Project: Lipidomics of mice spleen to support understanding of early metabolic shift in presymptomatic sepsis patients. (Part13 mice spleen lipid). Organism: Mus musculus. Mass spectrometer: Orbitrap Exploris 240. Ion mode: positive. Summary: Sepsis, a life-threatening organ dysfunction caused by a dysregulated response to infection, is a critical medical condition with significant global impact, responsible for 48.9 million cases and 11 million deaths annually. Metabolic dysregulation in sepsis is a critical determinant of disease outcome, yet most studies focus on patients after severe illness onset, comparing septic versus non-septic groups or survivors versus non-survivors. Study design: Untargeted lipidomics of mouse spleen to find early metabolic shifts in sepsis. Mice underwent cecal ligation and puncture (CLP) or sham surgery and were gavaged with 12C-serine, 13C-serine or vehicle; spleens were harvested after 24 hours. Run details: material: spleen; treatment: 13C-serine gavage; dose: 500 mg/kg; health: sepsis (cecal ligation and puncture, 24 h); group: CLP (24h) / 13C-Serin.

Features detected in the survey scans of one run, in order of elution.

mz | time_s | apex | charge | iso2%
284.331 | 77 | 5.4e5 | 1 | -
548.386 | 77 | 3.1e5 | 1 | -
923.571 | 77 | 2.1e5 | 2 | -
384.395 | 77 | 2.1e5 | 1 | -
492.324 | 77 | 1.6e5 | - | -
370.295 | 79 | 2.5e5 | - | -
616.050 | 79 | 2.2e5 | 1 | -
371.218 | 79 | 1.9e5 | - | -
644.494 | 79 | 1.0e6 | 1 | -
363.310 | 79 | 2.7e5 | 1 | -
380.337 | 79 | 1.9e5 | - | -
524.335 | 80 | 2.5e5 | - | -
600.468 | 81 | 1.6e6 | 1 | -
518.322 | 81 | 9.2e5 | 1 | -
570.458 | 81 | 3.7e5 | 1 | -
580.292 | 81 | 3.7e5 | 1 | -
634.291 | 81 | 3.4e5 | 1 | -
466.142 | 81 | 2.3e5 | 1 | 34
431.104 | 81 | 2.2e5 | - | -
302.305 | 81 | 8.1e5 | 1 | 22
410.410 | 81 | 3.8e5 | 1 | -
658.510 | 81 | 2.5e5 | 1 | -
478.329 | 81 | 2.4e5 | - | -
556.442 | 82 | 1.9e6 | 1 | -
530.324 | 82 | 1.4e6 | 1 | -
286.310 | 82 | 9.2e5 | 1 | -
476.373 | 82 | 5.9e5 | 1 | -
317.248 | 82 | 2.8e5 | - | -
356.352 | 83 | 4.2e5 | - | -
449.079 | 83 | 3.3e5 | - | -
431.068 | 83 | 2.2e5 | - | -
251.047 | 83 | 2.1e5 | - | -
526.431 | 83 | 4.1e5 | - | -
300.145 | 84 | 3.8e5 | - | -
219.174 | 84 | 3.3e5 | - | -
528.392 | 85 | 1.3e6 | - | -
270.315 | 85 | 1.1e6 | - | -
250.038 | 85 | 5.5e5 | - | -
552.195 | 85 | 4.8e5 | - | -
227.022 | 85 | 1.8e6 | - | -
494.172 | 85 | 1.6e6 | 1 | 35
248.059 | 85 | 1.4e6 | - | -
282.051 | 85 | 1.3e6 | - | -
449.115 | 85 | 1.3e6 | 1 | -
207.032 | 85 | 1.2e6 | - | -
203.086 | 85 | 1.1e6 | - | -
548.371 | 85 | 9.6e5 | 1 | -
226.042 | 85 | 8.9e5 | - | -
322.078 | 85 | 8.6e5 | - | -
341.109 | 85 | 8.5e5 | - | -
375.096 | 85 | 7.8e5 | - | -
283.048 | 85 | 7.6e5 | - | -
462.147 | 85 | 6.1e5 | - | -
227.040 | 85 | 5.4e5 | - | -
283.030 | 85 | 5.1e5 | - | -
229.001 | 85 | 4.8e5 | - | -
241.074 | 85 | 4.2e5 | - | -
614.484 | 85 | 3.8e5 | - | -
227.452 | 85 | 3.7e5 | - | -
489.129 | 85 | 3.4e5 | - | -
576.332 | 86 | 1.3e6 | 1 | -
590.348 | 86 | 4.5e5 | - | -
628.195 | 86 | 3.4e5 | - | -
702.214 | 86 | 3.0e5 | - | -
489.108 | 86 | 2.7e5 | - | -
319.284 | 86 | 2.1e5 | - | -
242.121 | 86 | 1.8e5 | - | -
558.319 | 87 | 6.9e5 | - | -
623.064 | 87 | 3.4e5 | - | -
496.420 | 87 | 2.1e5 | - | -
482.405 | 87 | 4.5e5 | - | -
544.339 | 87 | 2.2e5 | - | -
553.196 | 87 | 1.8e5 | - | -
438.379 | 88 | 4.1e5 | - | -
452.394 | 88 | 3.0e5 | - | -
487.352 | 88 | 9.7e5 | 1 | -
407.337 | 88 | 5.9e5 | 1 | -
336.326 | 88 | 3.3e5 | - | -
344.316 | 88 | 2.3e5 | - | -
642.479 | 89 | 1.6e5 | - | -
480.309 | 90 | 1.9e6 | 1 | 4
452.374 | 90 | 1.8e6 | 1 | 7
368.316 | 90 | 2.2e5 | 1 | -
363.311 | 90 | 1.8e6 | 1 | 3
380.337 | 90 | 1.3e6 | 1 | 3
368.352 | 90 | 5.3e5 | 1 | -
686.574 | 90 | 4.6e5 | 1 | -
436.400 | 90 | 4.1e5 | 1 | -
352.321 | 90 | 3.9e5 | 1 | -
408.368 | 90 | 3.7e5 | - | -
387.205 | 90 | 3.6e5 | 1 | -
431.068 | 90 | 2.3e5 | 1 | 23
286.310 | 90 | 1.9e5 | - | -
548.371 | 91 | 1.1e6 | - | -
523.097 | 91 | 5.7e5 | 1 | 30
480.344 | 91 | 4.5e5 | 1 | -
540.124 | 91 | 3.8e5 | 1 | 33
324.290 | 91 | 3.0e5 | - | -
568.155 | 91 | 2.3e5 | 1 | 25
377.326 | 91 | 2.0e5 | - | -
344.352 | 92 | 6.3e5 | 1 | -
319.284 | 93 | 1.3e6 | 1 | -
412.379 | 93 | 6.9e5 | 1 | -
336.311 | 93 | 3.3e5 | - | -
392.374 | 93 | 3.3e5 | 1 | -
333.300 | 93 | 1.8e5 | 1 | -
364.342 | 93 | 1.7e5 | - | -
414.358 | 94 | 2.4e5 | 1 | -
373.081 | 94 | 1.8e5 | 1 | -
654.332 | 94 | 1.9e6 | 1 | 9
710.395 | 94 | 1.0e6 | 1 | 10
682.364 | 94 | 5.7e5 | 1 | 7
637.305 | 94 | 5.5e5 | 1 | -
696.380 | 94 | 2.1e5 | 1 | -
482.361 | 95 | 3.6e5 | 1 | -
510.356 | 96 | 5.0e5 | 1 | -
275.258 | 96 | 1.7e5 | - | -
438.298 | 97 | 1.2e6 | 1 | 4
508.376 | 100 | 5.6e5 | 1 | -
219.174 | 100 | 3.2e5 | - | -
532.421 | 100 | 2.1e5 | 1 | -
504.390 | 100 | 1.8e5 | 1 | -
674.464 | 100 | 2.0e5 | 1 | -
464.314 | 102 | 6.1e5 | 1 | -
523.097 | 103 | 2.2e5 | 1 | 30
540.124 | 103 | 2.0e5 | 1 | 26
650.439 | 103 | 3.0e5 | 1 | 10
600.403 | 103 | 2.9e5 | 1 | -
505.087 | 103 | 2.4e5 | 1 | 34
344.316 | 104 | 1.9e5 | 1 | -
462.313 | 105 | 3.3e5 | 1 | -
650.484 | 105 | 2.0e5 | 1 | -
518.362 | 107 | 1.7e5 | 2 | -
402.394 | 107 | 2.5e5 | 1 | -
606.458 | 107 | 2.2e5 | 1 | -
464.410 | 108 | 3.3e5 | 1 | -
354.337 | 109 | 4.0e5 | 1 | -
402.375 | 109 | 2.5e5 | 1 | -
716.552 | 109 | 2.3e5 | 1 | -
300.290 | 110 | 4.6e5 | 1 | -
521.118 | 110 | 2.8e5 | 1 | 22
474.335 | 110 | 1.8e5 | 2 | -
550.387 | 110 | 1.7e5 | - | -
930.636 | 111 | 4.2e5 | 1 | 20
370.332 | 111 | 2.4e5 | - | -
672.525 | 112 | 3.1e5 | 1 | -
626.462 | 112 | 2.1e5 | 1 | 18
886.610 | 113 | 7.9e5 | 1 | 19
523.097 | 113 | 6.5e5 | 1 | 33
540.124 | 113 | 1.9e5 | 1 | -
568.156 | 113 | 1.8e5 | 1 | 36
540.160 | 113 | 2.9e5 | 1 | 35
408.293 | 114 | 1.9e6 | 1 | 2
470.215 | 114 | 9.5e5 | 1 | 48
628.499 | 114 | 4.2e5 | 1 | -
890.641 | 114 | 1.6e5 | 1 | -
842.583 | 115 | 1.1e6 | 1 | 15
546.353 | 115 | 4.3e5 | 1 | -
608.323 | 115 | 1.9e5 | 1 | -
427.303 | 115 | 6.9e5 | 1 | -
387.311 | 115 | 6.4e5 | 1 | -
450.379 | 115 | 2.5e5 | 1 | -
422.348 | 115 | 1.8e5 | 1 | -
405.321 | 115 | 1.8e5 | - | -
454.389 | 117 | 1.6e6 | 1 | -
798.558 | 117 | 1.1e6 | 1 | 14
846.615 | 117 | 2.8e5 | 1 | -
584.473 | 117 | 5.7e5 | 1 | -
354.337 | 117 | 5.1e5 | - | -
427.426 | 117 | 2.4e5 | 1 | -
326.305 | 117 | 2.4e5 | - | -
336.326 | 117 | 2.0e5 | - | -
523.097 | 119 | 3.4e5 | - | -
754.532 | 119 | 1.0e6 | 1 | -
550.386 | 119 | 9.8e5 | - | -
224.063 | 120 | 1.9e6 | - | -
540.447 | 120 | 9.1e5 | - | -
285.009 | 120 | 7.7e5 | - | -
282.052 | 120 | 6.9e5 | - | -
268.978 | 120 | 6.6e5 | - | -
536.165 | 120 | 6.4e5 | - | -
598.186 | 120 | 5.9e5 | - | -
248.059 | 120 | 1.3e6 | - | -
225.061 | 120 | 1.2e6 | - | -
579.102 | 120 | 1.0e6 | - | -
227.450 | 120 | 8.1e5 | - | -
250.038 | 120 | 6.2e5 | - | -
360.362 | 120 | 5.6e5 | - | -
626.215 | 120 | 5.0e5 | - | -
227.040 | 120 | 4.6e5 | - | -
229.001 | 120 | 4.1e5 | - | -
203.086 | 121 | 1.8e6 | - | -
227.022 | 121 | 1.6e6 | - | -
503.108 | 121 | 1.3e6 | - | -
710.506 | 121 | 8.1e5 | - | -
429.089 | 121 | 7.3e5 | - | -
711.507 | 121 | 6.3e5 | - | -
267.000 | 121 | 6.1e5 | - | -
207.033 | 121 | 5.3e5 | - | -
281.052 | 122 | 1.6e6 | - | -
581.188 | 122 | 8.2e5 | - | -
758.563 | 122 | 5.1e5 | - | -
574.432 | 122 | 1.2e6 | - | -
415.237 | 122 | 6.1e5 | - | -
496.421 | 123 | 6.3e5 | - | -
948.504 | 123 | 3.9e5 | - | -
497.424 | 123 | 3.4e5 | - | -
358.368 | 123 | 2.8e5 | - | -
714.537 | 124 | 1.0e6 | - | -
666.479 | 124 | 6.3e5 | 1 | -
526.431 | 124 | 2.5e5 | - | -
282.905 | 124 | 2.5e5 | - | -
389.397 | 124 | 1.9e5 | - | -
523.097 | 125 | 4.2e5 | 1 | -
540.123 | 125 | 3.8e5 | 1 | -
270.316 | 125 | 3.7e5 | - | -
422.400 | 126 | 2.2e5 | - | -
615.143 | 126 | 2.0e5 | - | -
480.405 | 126 | 1.7e5 | - | -
670.510 | 126 | 8.3e5 | 1 | 13
452.394 | 126 | 6.4e5 | 1 | -
645.466 | 126 | 2.2e5 | 2 | -
350.893 | 126 | 1.7e5 | - | -
372.347 | 127 | 2.5e5 | 1 | -
618.436 | 127 | 1.7e5 | 1 | -
742.637 | 128 | 1.8e6 | 1 | 14
741.640 | 128 | 4.7e5 | - | -
623.454 | 128 | 2.6e5 | 2 | -
484.229 | 128 | 2.3e5 | - | -
567.177 | 128 | 2.0e5 | - | -
437.218 | 128 | 1.7e5 | - | -
331.227 | 129 | 4.0e5 | - | -
401.247 | 129 | 3.6e5 | 1 | -
678.471 | 129 | 2.8e5 | 1 | -
736.453 | 129 | 2.7e5 | - | -
219.102 | 129 | 2.5e5 | - | -
562.374 | 129 | 2.4e5 | - | -
576.402 | 129 | 2.0e5 | - | -
815.477 | 129 | 1.8e5 | - | -
820.407 | 129 | 1.7e5 | - | -
683.544 | 130 | 1.6e6 | 1 | -
626.484 | 130 | 9.5e5 | 1 | 12
704.585 | 130 | 7.0e5 | 1 | -
729.536 | 130 | 6.4e5 | 1 | 33
369.241 | 130 | 5.0e5 | 1 | -
813.500 | 130 | 3.6e5 | 1 | -
689.583 | 130 | 2.3e5 | - | -
391.342 | 130 | 2.3e5 | - | -
433.209 | 130 | 1.9e5 | - | -
374.307 | 130 | 1.6e5 | - | -
735.485 | 130 | 1.8e6 | 1 | 31
331.284 | 130 | 1.6e6 | 1 | -
685.520 | 130 | 1.5e6 | 1 | -
714.473 | 130 | 1.4e6 | 1 | 15
762.504 | 130 | 1.1e6 | 1 | -
1037.772 | 130 | 1.1e6 | 1 | 21
680.535 | 130 | 8.4e5 | 2 | -
797.476 | 130 | 7.7e5 | 1 | -
712.515 | 130 | 6.5e5 | - | -
399.259 | 130 | 6.4e5 | 1 | -
371.240 | 130 | 6.1e5 | 1 | -
769.471 | 130 | 5.9e5 | 1 | -
685.030 | 130 | 5.5e5 | - | -
798.425 | 130 | 4.1e5 | 1 | 20
729.486 | 130 | 3.7e5 | 1 | -
706.991 | 130 | 3.6e5 | - | -
408.368 | 130 | 3.3e5 | 1 | -
669.548 | 130 | 3.2e5 | 1 | -
432.227 | 130 | 3.2e5 | 1 | -
709.541 | 130 | 3.2e5 | 1 | -
1036.774 | 130 | 3.2e5 | - | -
748.489 | 130 | 2.8e5 | 2 | -
413.324 | 130 | 2.5e5 | - | -
875.472 | 130 | 2.5e5 | 1 | -
913.631 | 130 | 2.4e5 | 2 | -
688.523 | 130 | 2.3e5 | - | -
545.195 | 130 | 2.2e5 | - | -
515.162 | 130 | 2.0e5 | - | -
350.255 | 130 | 1.8e5 | - | -
348.311 | 130 | 1.7e5 | - | -
499.189 | 131 | 4.5e5 | 1 | -
447.099 | 131 | 4.3e5 | 1 | 26
425.222 | 131 | 3.5e5 | 1 | -
706.507 | 132 | 7.6e5 | - | -
651.537 | 132 | 3.0e5 | 1 | -
819.458 | 132 | 2.0e5 | - | -
654.332 | 132 | 1.9e5 | 1 | -
791.454 | 132 | 1.8e5 | 1 | 39
570.457 | 132 | 1.6e5 | - | -
496.340 | 132 | 1.1e6 | - | -
544.340 | 132 | 9.1e5 | - | -
483.226 | 132 | 7.1e5 | - | -
520.337 | 132 | 6.8e5 | - | -
415.211 | 132 | 6.2e5 | - | -
522.356 | 132 | 4.4e5 | - | -
358.368 | 132 | 2.9e5 | - | -
712.590 | 132 | 2.7e5 | - | -
236.168 | 132 | 2.4e5 | - | -
600.468 | 132 | 2.4e5 | - | -
512.416 | 132 | 2.3e5 | - | -
304.300 | 132 | 2.3e5 | - | -
331.248 | 132 | 1.9e5 | - | -
582.458 | 133 | 1.4e6 | 1 | 8
408.308 | 133 | 7.8e5 | 1 | -
614.142 | 133 | 4.8e5 | - | -
597.116 | 133 | 2.5e5 | - | -
727.596 | 133 | 2.2e5 | - | -
579.427 | 133 | 1.7e5 | 2 | -
616.142 | 133 | 1.6e5 | - | -
714.605 | 134 | 1.7e6 | 1 | 12
742.637 | 134 | 1.6e6 | 1 | 16
228.196 | 134 | 1.0e6 | 1 | -
728.623 | 134 | 4.8e5 | 1 | -
741.640 | 134 | 4.0e5 | - | -
673.471 | 134 | 2.4e5 | - | -
424.283 | 134 | 2.2e5 | - | -
250.178 | 134 | 2.2e5 | - | -
210.110 | 134 | 1.9e5 | - | -
226.180 | 134 | 1.9e5 | - | -
211.169 | 134 | 1.7e5 | - | -
371.305 | 134 | 1.6e5 | - | -
431.384 | 134 | 1.1e6 | 1 | -
476.217 | 134 | 7.1e5 | 1 | -
448.185 | 134 | 6.2e5 | 1 | 26
459.416 | 134 | 5.5e5 | 1 | -
713.611 | 134 | 5.0e5 | - | -
505.087 | 134 | 3.6e5 | 1 | 43
445.400 | 134 | 3.5e5 | - | -
300.145 | 134 | 3.2e5 | - | -
347.315 | 134 | 2.5e5 | - | -
375.095 | 134 | 2.3e5 | - | -
274.274 | 134 | 1.6e5 | - | -
778.673 | 135 | 3.1e5 | 1 | -
569.155 | 135 | 1.8e5 | - | -
484.417 | 135 | 1.8e5 | - | -
690.141 | 136 | 6.7e5 | 1 | 41
523.097 | 136 | 5.8e5 | 1 | 38
718.172 | 136 | 2.3e5 | 1 | -
557.414 | 136 | 2.2e5 | 2 | -
540.124 | 136 | 7.9e5 | 1 | 42
340.357 | 136 | 2.1e5 | - | -
538.431 | 137 | 1.2e6 | 1 | -
568.156 | 137 | 3.2e5 | - | -
568.442 | 137 | 1.6e5 | - | -
510.392 | 138 | 1.8e5 | 1 | -
535.401 | 138 | 1.7e5 | 2 | -
538.388 | 138 | 2.7e5 | 1 | -
524.416 | 140 | 2.1e5 | 1 | -
494.405 | 140 | 9.0e5 | 1 | -
466.329 | 140 | 5.5e5 | 1 | -
725.278 | 140 | 3.2e5 | 1 | 33
874.484 | 140 | 2.4e5 | 1 | 43
608.473 | 140 | 2.0e5 | 1 | -
554.442 | 141 | 1.4e6 | 1 | -
481.353 | 141 | 5.9e5 | 1 | 6
424.415 | 141 | 5.4e5 | 1 | -
547.083 | 141 | 1.9e5 | 1 | 34
519.139 | 142 | 6.3e5 | - | -
498.379 | 142 | 4.5e5 | 1 | 7
526.410 | 142 | 3.3e5 | 1 | -
704.190 | 142 | 2.4e5 | 1 | 49
480.158 | 142 | 2.3e5 | 1 | 31
521.137 | 142 | 1.8e5 | - | -
466.426 | 143 | 6.3e5 | 1 | 5
597.116 | 143 | 2.2e5 | 1 | 45
690.141 | 145 | 4.7e5 | 1 | 50
450.379 | 145 | 3.9e5 | 1 | -
718.172 | 145 | 1.6e5 | 1 | 52
429.089 | 145 | 1.3e6 | 1 | 22
582.208 | 145 | 7.9e5 | 1 | 35
447.100 | 145 | 5.7e5 | 1 | 21
431.384 | 145 | 5.1e5 | 1 | -
575.105 | 145 | 1.7e5 | 1 | 49
459.416 | 146 | 5.3e5 | 1 | -
228.196 | 146 | 3.9e5 | 1 | -
559.132 | 146 | 2.3e5 | 1 | 32
445.400 | 146 | 2.3e5 | 1 | -
484.436 | 148 | 4.8e5 | 1 | -
282.905 | 148 | 2.4e5 | - | -
660.485 | 149 | 4.4e5 | 1 | 13
554.442 | 152 | 7.8e5 | 1 | -
421.195 | 152 | 4.8e5 | 1 | -
498.379 | 152 | 4.0e5 | 1 | -
481.353 | 152 | 2.2e5 | 1 | -
526.409 | 152 | 1.9e5 | 1 | -
556.458 | 153 | 1.1e6 | 1 | 8
500.395 | 153 | 4.7e5 | 1 | 6
528.429 | 153 | 3.8e5 | 1 | -
483.368 | 153 | 3.1e5 | 1 | -
505.350 | 153 | 2.1e5 | 1 | -
597.116 | 153 | 1.9e5 | 1 | 38
542.443 | 153 | 1.8e5 | 1 | -
614.142 | 154 | 2.5e5 | 1 | 46
469.081 | 156 | 6.2e5 | 1 | 23
547.403 | 156 | 5.3e5 | 1 | -
474.313 | 156 | 2.8e5 | 1 | -
485.055 | 156 | 2.0e5 | 1 | 32
447.100 | 156 | 4.4e5 | 1 | 25
429.089 | 156 | 3.5e5 | 1 | 20
464.127 | 156 | 2.6e5 | 1 | 25
